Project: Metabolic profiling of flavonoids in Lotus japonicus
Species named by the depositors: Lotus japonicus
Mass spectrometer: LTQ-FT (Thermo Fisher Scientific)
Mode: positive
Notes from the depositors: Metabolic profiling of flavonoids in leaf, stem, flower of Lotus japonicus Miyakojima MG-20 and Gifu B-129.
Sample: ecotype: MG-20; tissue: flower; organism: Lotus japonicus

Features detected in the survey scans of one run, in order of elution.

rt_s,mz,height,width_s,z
385,379.0403,4.4e4,16,-
385,275.1250,3.9e4,6,-
385,609.2845,1.5e5,21,1
385,629.1365,3.0e4,10,1
386,810.4209,7.0e4,14,2
386,445.1435,4.7e4,7,1
386,310.2238,4.4e4,4,-
386,395.0968,4.2e4,8,-
386,349.0471,3.1e4,4,-
386,1101.7063,2.9e4,16,1
386,583.0190,2.9e4,6,-
386,414.1626,2.6e4,7,-
387,446.1891,6.1e4,7,1
387,252.2180,6.1e4,7,1
387,286.1144,5.4e4,5,-
387,291.0700,4.6e4,7,-
387,814.9937,3.8e4,7,1
387,374.1674,3.1e4,8,-
387,460.2048,2.9e4,5,-
387,250.2105,2.6e4,17,-
388,307.0439,1.0e5,6,1
388,322.2233,7.8e4,3,-
388,372.1518,7.5e4,5,-
388,293.0645,3.8e4,3,-
388,401.1421,3.8e4,6,-
388,269.0879,2.9e4,6,-
388,811.4238,2.7e4,11,-
388,469.3561,2.5e4,7,1
388,400.1833,2.5e4,5,-
389,427.0974,1.2e5,7,1
389,537.1691,5.4e4,6,-
389,251.0772,4.9e4,6,-
389,358.1724,3.6e4,5,-
389,387.1628,3.2e4,5,-
390,293.0646,7.0e4,4,-
390,364.2653,4.1e4,4,1
390,472.2051,3.3e4,7,-
391,292.1265,2.4e4,5,-
392,499.2197,1.1e5,4,-
392,483.2454,5.1e4,4,-
